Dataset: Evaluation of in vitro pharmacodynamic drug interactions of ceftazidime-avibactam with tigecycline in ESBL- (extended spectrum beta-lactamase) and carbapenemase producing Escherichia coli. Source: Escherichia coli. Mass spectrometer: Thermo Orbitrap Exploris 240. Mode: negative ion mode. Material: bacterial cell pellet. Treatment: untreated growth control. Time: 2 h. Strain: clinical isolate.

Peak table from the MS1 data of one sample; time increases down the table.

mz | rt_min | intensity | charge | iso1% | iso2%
191.0200 | 13.99 | 8.9e5 | 1 | 8 | -
155.0020 | 13.99 | 7.2e5 | - | - | -
427.1242 | 13.99 | 4.3e5 | - | - | -
205.0356 | 13.99 | 3.7e5 | 1 | 9 | -
426.0229 | 13.99 | 2.7e5 | 1 | 10 | -
235.9918 | 13.99 | 1.4e5 | - | - | -
279.0350 | 13.99 | 9.4e4 | - | - | -
587.9789 | 13.99 | 7.5e4 | 1 | 27 | -
338.0669 | 13.99 | 7.4e4 | - | - | -
505.9887 | 14.00 | 1.5e6 | 1 | 13 | 4
433.1322 | 14.01 | 1.3e5 | 1 | 23 | -
527.9707 | 14.02 | 1.3e5 | 1 | 14 | -
341.1472 | 14.02 | 8.0e4 | - | - | -
155.0020 | 14.03 | 8.3e5 | - | - | -
71.0139 | 14.03 | 8.1e4 | - | - | -
106.0412 | 14.06 | 1.8e5 | - | - | -
179.0384 | 14.08 | 1.7e5 | - | - | -
61.0182 | 14.09 | 2.0e6 | - | - | -
116.9287 | 14.11 | 4.8e5 | - | - | -
195.9061 | 14.11 | 3.5e5 | - | - | -
83.0252 | 14.12 | 4.3e5 | - | - | -
402.0117 | 14.12 | 2.6e5 | - | - | -
61.0182 | 14.13 | 2.0e6 | - | - | -
313.9313 | 14.13 | 2.5e5 | - | - | -
206.9678 | 14.13 | 1.0e5 | - | - | -
272.8834 | 14.14 | 4.5e5 | - | - | -
275.0888 | 14.14 | 8.2e4 | - | - | -
288.9092 | 14.14 | 7.3e4 | - | - | -
116.9288 | 14.16 | 4.8e5 | - | - | -
96.9697 | 14.16 | 2.9e5 | - | - | -
192.9116 | 14.16 | 1.2e5 | - | - | -
208.9348 | 14.17 | 5.0e5 | - | - | -
134.8950 | 14.17 | 4.3e5 | - | - | -
286.9122 | 14.17 | 1.8e5 | - | - | -
273.8833 | 14.17 | 8.5e4 | - | - | -
61.0183 | 14.18 | 2.0e6 | - | - | -
91.0303 | 14.18 | 9.4e4 | - | - | -
184.9859 | 14.19 | 1.2e6 | 1 | 3 | -
146.9662 | 14.20 | 2.1e5 | - | - | -
337.0782 | 14.20 | 1.2e5 | 1 | 13 | -
604.0702 | 14.20 | 1.1e5 | 1 | 20 | -
402.9956 | 14.20 | 8.5e4 | - | - | -
620.0536 | 14.21 | 4.0e5 | 1 | 20 | 4
65.0146 | 14.22 | 2.6e5 | - | - | -
309.5234 | 14.22 | 9.4e4 | 2 | 21 | -
61.0182 | 14.23 | 2.0e6 | - | - | -
178.1214 | 14.23 | 3.9e5 | - | - | -
179.0384 | 14.24 | 1.8e5 | - | - | -
277.1017 | 14.26 | 1.2e5 | - | - | -
395.2337 | 14.26 | 9.2e4 | - | - | -
136.0996 | 14.27 | 5.9e5 | - | - | -
261.1278 | 14.27 | 3.3e5 | - | - | -
381.2391 | 14.27 | 1.9e5 | - | - | -
162.0983 | 14.27 | 1.9e5 | - | - | -
180.1218 | 14.27 | 1.6e5 | - | - | -
539.3886 | 14.27 | 1.3e5 | - | - | -
160.0826 | 14.27 | 9.0e4 | - | - | -
375.2189 | 14.27 | 8.6e4 | - | - | -
533.3684 | 14.27 | 8.4e4 | - | - | -
255.1078 | 14.27 | 7.8e4 | - | - | -
61.0182 | 14.28 | 2.0e6 | - | - | -
178.1214 | 14.28 | 5.8e5 | - | - | -
359.2570 | 14.28 | 1.6e5 | - | - | -
131.0828 | 14.28 | 1.5e5 | - | - | -
569.3449 | 14.28 | 7.1e4 | - | - | -
397.2129 | 14.28 | 7.0e4 | - | - | -
353.2369 | 14.28 | 6.8e4 | - | - | -
742.0682 | 14.29 | 7.1e5 | 1 | 24 | 7
89.0245 | 14.29 | 4.2e5 | - | - | -
179.0384 | 14.30 | 1.9e5 | - | - | -
166.9840 | 14.30 | 1.5e5 | - | - | -
575.3652 | 14.30 | 8.7e4 | - | - | -
155.0020 | 14.31 | 7.1e5 | - | - | -
61.0184 | 14.33 | 1.9e6 | - | - | -
172.9582 | 14.36 | 5.6e5 | - | - | -
61.0182 | 14.37 | 2.0e6 | - | - | -
355.9785 | 14.37 | 7.4e4 | - | - | -
61.0182 | 14.39 | 2.0e6 | - | - | -
237.0834 | 14.39 | 9.3e4 | - | - | -
61.0183 | 14.41 | 2.0e6 | - | - | -
73.0296 | 14.42 | 4.7e5 | - | - | -
146.9661 | 14.43 | 4.6e5 | - | - | -
65.0146 | 14.43 | 1.9e5 | - | - | -
444.0566 | 14.43 | 9.0e4 | - | - | -
78.9591 | 14.45 | 1.8e5 | - | - | -
141.0171 | 14.46 | 1.9e6 | - | - | -
232.9249 | 14.46 | 1.3e5 | - | - | -
286.9122 | 14.49 | 1.8e5 | - | - | -
313.9312 | 14.50 | 2.3e5 | - | - | -
235.9538 | 14.52 | 2.4e5 | - | - | -
134.8948 | 14.53 | 4.3e5 | - | - | -
115.0038 | 14.56 | 2.2e5 | - | - | -
78.9591 | 14.57 | 1.8e6 | - | - | -
611.1446 | 14.57 | 3.0e5 | 1 | 22 | 8
195.9060 | 14.58 | 4.4e5 | 1 | 11 | 4
305.0690 | 14.58 | 3.5e5 | 2 | 21 | -
400.9082 | 14.58 | 7.2e4 | - | - | -
61.0182 | 14.59 | 2.0e6 | - | - | -
191.0200 | 14.59 | 1.4e6 | 1 | 6 | 1
244.9526 | 14.59 | 1.0e6 | 1 | 3 | 3
